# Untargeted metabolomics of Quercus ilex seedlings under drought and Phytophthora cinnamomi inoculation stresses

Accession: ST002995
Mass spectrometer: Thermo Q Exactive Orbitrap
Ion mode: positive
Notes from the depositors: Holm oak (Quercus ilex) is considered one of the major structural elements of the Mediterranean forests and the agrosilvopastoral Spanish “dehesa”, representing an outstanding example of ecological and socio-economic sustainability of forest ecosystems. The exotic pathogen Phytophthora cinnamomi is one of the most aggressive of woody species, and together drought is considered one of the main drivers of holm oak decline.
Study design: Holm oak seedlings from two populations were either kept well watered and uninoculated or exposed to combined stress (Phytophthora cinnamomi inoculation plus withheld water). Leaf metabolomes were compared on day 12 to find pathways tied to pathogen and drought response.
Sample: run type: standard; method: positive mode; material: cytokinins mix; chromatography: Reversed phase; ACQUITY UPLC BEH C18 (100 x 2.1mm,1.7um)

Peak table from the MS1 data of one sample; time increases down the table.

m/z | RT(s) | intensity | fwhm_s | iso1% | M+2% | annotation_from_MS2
98.9840 | 5 | 3.7e7 | 4 | - | - |
163.9764 | 10 | 2.7e7 | 10 | - | - |
161.9693 | 22 | 3.3e6 | 24 | - | - |
175.9849 | 22 | 2.6e6 | 24 | - | - |
116.9717 | 22 | 1.7e6 | 25 | - | - |
200.9731 | 22 | 4.1e6 | 4 | - | - |
191.9716 | 22 | 4.0e6 | 5 | - | - |
167.9713 | 22 | 2.6e6 | 26 | - | - |
125.0387 | 23 | 9.2e7 | 3 | 2 | 35 |
149.0024 | 23 | 8.2e7 | 3 | - | - |
111.0231 | 23 | 7.0e7 | 3 | - | - |
121.0074 | 23 | 4.4e7 | 3 | - | - |
139.0180 | 23 | 3.2e7 | 3 | - | - |
84.9595 | 23 | 2.5e7 | 2 | - | - |
93.0126 | 23 | 2.1e7 | 3 | - | - |
153.0336 | 23 | 1.9e7 | 3 | - | - |
167.0129 | 23 | 1.8e7 | 3 | - | - |
181.0284 | 23 | 1.1e7 | 3 | - | - |
163.0179 | 23 | 9.8e6 | 3 | - | - |
135.0230 | 23 | 8.8e6 | 3 | - | - |
190.9894 | 23 | 7.3e6 | 3 | - | - |
198.9848 | 23 | 7.3e6 | 4 | - | - |
134.0390 | 23 | 5.8e6 | 3 | - | - |
158.0026 | 23 | 5.4e6 | 3 | - | - |
106.9918 | 23 | 4.3e6 | 3 | - | - |
107.0282 | 23 | 3.8e6 | 3 | - | - |
204.9686 | 23 | 3.8e6 | 3 | - | - |
203.0160 | 23 | 3.4e6 | 4 | - | - |
152.9972 | 23 | 3.4e6 | 3 | - | - |
130.0078 | 23 | 3.1e6 | 3 | - | - |
189.0003 | 23 | 3.1e6 | 3 | - | - |
218.9842 | 23 | 3.0e6 | 3 | - | - |
97.0075 | 23 | 1.8e6 | 3 | - | - |
148.0183 | 23 | 1.7e6 | 2 | - | - |
186.9581 | 23 | 1.7e6 | 3 | - | - |
182.9022 | 24 | 1.2e8 | 3 | - | - |
116.9857 | 24 | 8.7e7 | 3 | 2 | 19 |
102.9701 | 24 | 6.9e7 | 3 | - | - |
119.0188 | 24 | 3.9e7 | 3 | 7 | 14 |
134.9963 | 24 | 3.8e7 | 3 | - | - |
120.9807 | 24 | 2.8e7 | 3 | - | - |
133.0344 | 24 | 2.3e7 | 3 | 11 | 13 |
125.9861 | 24 | 1.9e7 | 3 | 4 | 21 |
181.9026 | 24 | 1.9e7 | 2 | - | - |
113.0187 | 24 | 1.8e7 | 2 | - | - |
154.9072 | 24 | 1.8e7 | 2 | - | - |
130.9650 | 24 | 1.8e7 | 3 | - | - |
141.0136 | 24 | 1.8e7 | 2 | - | - |
105.0031 | 24 | 1.6e7 | 3 | 13 | 16 |
101.0082 | 24 | 1.6e7 | 3 | - | - |
148.9756 | 24 | 1.6e7 | 3 | - | - |
155.0292 | 24 | 1.6e7 | 2 | - | - |
109.9785 | 24 | 1.6e7 | 2 | - | - |
200.9127 | 24 | 1.3e7 | 2 | - | - |
180.9014 | 24 | 1.3e7 | 2 | - | - |
149.0119 | 24 | 1.2e7 | 3 | - | - |
132.9025 | 24 | 1.2e7 | 2 | - | - |
179.9025 | 24 | 1.1e7 | 2 | - | - |
162.9911 | 24 | 1.1e7 | 3 | - | - |
128.0191 | 24 | 8.6e6 | 3 | 11 | - |
123.0030 | 24 | 7.2e6 | 2 | - | - |
98.4704 | 24 | 7.1e6 | 2 | - | - |
107.4757 | 24 | 7.0e6 | 2 | - | - |
143.9966 | 24 | 7.0e6 | 3 | - | - |
125.9915 | 24 | 6.8e6 | 2 | - | - |
86.9925 | 24 | 6.7e6 | 3 | - | - |
114.4836 | 24 | 6.4e6 | 2 | - | - |
142.0347 | 24 | 6.2e6 | 3 | - | - |
214.9282 | 24 | 5.9e6 | 2 | - | - |
120.0196 | 24 | 5.3e6 | 3 | - | - |
228.9075 | 24 | 5.1e6 | 2 | - | - |
200.9469 | 24 | 4.9e6 | 3 | - | - |
172.9520 | 24 | 4.7e6 | 3 | - | - |
141.9584 | 24 | 4.5e6 | 5 | - | - |
234.8734 | 24 | 4.3e6 | 2 | - | - |
147.0136 | 24 | 4.3e6 | 3 | - | - |
150.9131 | 24 | 4.3e6 | 2 | - | - |
132.9581 | 24 | 4.1e6 | 5 | - | - |
178.9013 | 24 | 4.1e6 | 2 | - | - |
186.9676 | 24 | 4.1e6 | 3 | - | - |
168.9229 | 24 | 3.9e6 | 2 | - | - |
110.0085 | 24 | 3.8e6 | 3 | - | - |
154.9414 | 24 | 3.8e6 | 3 | - | - |
223.9286 | 24 | 3.3e6 | 2 | - | - |
158.0122 | 24 | 3.1e6 | 3 | - | - |
132.9980 | 24 | 3.1e6 | 5 | - | - |
137.0293 | 24 | 3.0e6 | 4 | - | - |
118.4840 | 24 | 2.9e6 | 2 | - | - |
153.9078 | 24 | 2.9e6 | 2 | - | - |
214.9625 | 24 | 2.7e6 | 3 | - | - |
113.9635 | 24 | 2.7e6 | 26 | - | - |
136.0347 | 24 | 2.6e6 | 2 | - | - |
121.4914 | 24 | 2.6e6 | 2 | - | - |
168.9570 | 24 | 2.6e6 | 4 | - | - |
150.9686 | 24 | 2.5e6 | 6 | - | - |
130.4917 | 24 | 2.3e6 | 2 | - | - |
123.0136 | 24 | 2.1e6 | 2 | - | - |
122.0810 | 24 | 2.1e6 | 3 | - | - |
95.0081 | 24 | 2.0e6 | 2 | - | - |
184.9692 | 24 | 2.0e6 | 4 | - | - |
106.9630 | 24 | 1.9e6 | 4 | - | - |
199.9132 | 24 | 1.8e6 | 2 | - | - |
159.9689 | 24 | 1.8e6 | 5 | - | - |
116.4810 | 24 | 1.7e6 | 2 | - | - |
123.4888 | 24 | 1.5e6 | 2 | - | - |
252.8840 | 24 | 1.5e6 | 2 | - | - |
165.0242 | 24 | 1.4e6 | 2 | - | - |
192.9851 | 24 | 3.0e6 | 3 | - | - |
205.0117 | 24 | 2.4e6 | 4 | - | - |
142.9480 | 26 | 9.4e6 | 3 | - | - |
158.9639 | 26 | 9.2e6 | 5 | - | - |
164.9297 | 26 | 6.5e6 | 3 | - | - |
140.0680 | 26 | 3.9e6 | 3 | - | - |
185.0418 | 26 | 3.4e6 | 4 | - | - |
187.0574 | 26 | 2.7e6 | 4 | - | - |
120.9660 | 27 | 3.9e6 | 4 | - | - |
203.0524 | 27 | 2.6e6 | 4 | 6 | - |
196.9543 | 28 | 1.7e6 | 4 | - | - |
98.9840 | 29 | 4.3e7 | 3 | - | - |
227.9380 | 29 | 4.2e6 | 4 | - | - |
241.9537 | 29 | 2.1e6 | 5 | - | - |
194.1175 | 29 | 9.7e6 | 2 | 12 | - | C11H16NO2+
136.0617 | 29 | 5.3e6 | 2 | - | - |
152.0471 | 29 | 2.3e6 | 3 | - | - |
144.1018 | 29 | 2.1e6 | 2 | - | - |
163.9764 | 30 | 3.7e7 | 9 | - | - |
196.0028 | 30 | 7.7e6 | 7 | - | - |
104.9632 | 30 | 4.4e6 | 8 | - | - |
118.9789 | 30 | 4.4e6 | 7 | - | - |
178.1224 | 30 | 2.6e6 | 3 | - | - |
127.9791 | 30 | 1.9e6 | 7 | - | - |
116.9858 | 31 | 4.3e6 | 6 | - | - |
149.0120 | 31 | 1.7e6 | 5 | - | - |
136.9894 | 31 | 1.7e6 | 7 | - | - |
175.9850 | 32 | 2.6e6 | 7 | 5 | 40 |
177.9920 | 34 | 3.0e6 | 7 | 4 | - |
98.9840 | 34 | 4.2e7 | 6 | - | - |
102.1276 | 38 | 2.8e6 | 5 | 7 | - | C6H16N+
145.0494 | 41 | 2.5e6 | 221 | - | - | C6H9O4+
163.9764 | 42 | 2.8e7 | 7 | - | - |
149.9609 | 42 | 9.1e6 | 137 | - | - |
229.9272 | 42 | 3.4e6 | 166 | - | - |
111.0231 | 43 | 1.6e6 | 123 | - | - |
163.9764 | 45 | 2.6e7 | 6 | - | - |
98.9841 | 50 | 3.6e7 | 3 | - | - |
163.9764 | 54 | 2.7e7 | 7 | - | - |
129.0545 | 57 | 1.9e6 | 405 | - | - | C6H9O3+
98.9840 | 57 | 3.6e7 | 3 | - | - |
163.9764 | 59 | 2.7e7 | 6 | - | - |
163.9764 | 64 | 2.7e7 | 9 | - | - |
98.9841 | 72 | 3.7e7 | 4 | - | - |
236.1139 | 73 | 2.5e6 | 7 | 11 | - | C10H14N5O2+
163.9764 | 78 | 2.8e7 | 7 | - | - |
167.9714 | 79 | 2.6e6 | 128 | - | - |
163.9764 | 81 | 2.7e7 | 5 | - | - |
98.9841 | 92 | 3.7e7 | 3 | 0 | - |
163.9764 | 93 | 2.7e7 | 16 | - | - |
163.9764 | 110 | 2.8e7 | 13 | - | - |
163.9765 | 122 | 2.7e7 | 16 | - | - |
177.9557 | 124 | 2.3e6 | 130 | - | - |
98.9840 | 140 | 3.6e7 | 14 | - | - |
163.9765 | 140 | 2.7e7 | 14 | - | - |
134.9963 | 149 | 1.9e6 | 4 | - | - |
163.9764 | 155 | 2.9e7 | 12 | - | - |
134.9963 | 155 | 2.3e6 | 7 | - | - |
102.9701 | 157 | 2.5e6 | 281 | - | - |
134.9963 | 163 | 2.6e6 | 7 | - | - |
163.9765 | 163 | 3.0e7 | 8 | - | - |
98.9841 | 170 | 3.1e7 | 15 | - | - |
134.9963 | 171 | 2.7e6 | 8 | - | - |
151.0613 | 171 | 1.6e6 | 7 | 7 | - |
134.9963 | 177 | 3.0e6 | 6 | - | - |
177.9921 | 180 | 2.6e6 | 316 | - | - |
98.9841 | 181 | 2.9e7 | 10 | - | - |
125.0388 | 182 | 3.4e6 | 144 | - | - |
87.0803 | 183 | 3.3e6 | 38 | - | - | C5H11O+
218.5819 | 185 | 4.6e6 | 5 | - | - |
146.0810 | 185 | 2.4e6 | 3 | - | - |
221.6737 | 186 | 4.1e6 | 5 | - | - |
221.1164 | 186 | 2.3e7 | 6 | 7 | - |
136.0616 | 186 | 1.9e7 | 6 | 5 | - | C5H6N5+
242.1010 | 186 | 6.1e6 | 6 | 11 | - |
220.1191 | 187 | 1.3e9 | 6 | 11 | - | Zeatin, C10H13N5O [M+H]+
202.1085 | 187 | 6.0e6 | 6 | 10 | - | C10H12N5+
218.5856 | 187 | 4.6e6 | 3 | - | - |
221.6693 | 187 | 4.5e6 | 6 | - | - |
148.0615 | 187 | 3.0e6 | 6 | 7 | - |
163.9765 | 188 | 3.4e7 | 31 | - | - |
116.9858 | 190 | 9.1e6 | 36 | - | - |
134.9963 | 190 | 3.5e6 | 15 | - | - |
368.1562 | 194 | 2.0e6 | 6 | 16 | - | C15H22N5O6+
116.9858 | 195 | 9.1e6 | 6 | - | - |
222.1347 | 196 | 1.4e6 | 5 | 9 | - |
163.9765 | 208 | 3.4e7 | 14 | - | - |
98.9841 | 208 | 2.7e7 | 9 | - | - |
163.9765 | 213 | 3.3e7 | 4 | - | - |
87.0804 | 213 | 4.6e6 | 54 | - | - | C5H11O+
98.9841 | 214 | 2.4e7 | 4 | - | - |
163.9765 | 216 | 3.2e7 | 7 | - | - |
134.9963 | 218 | 4.3e6 | 29 | - | - |
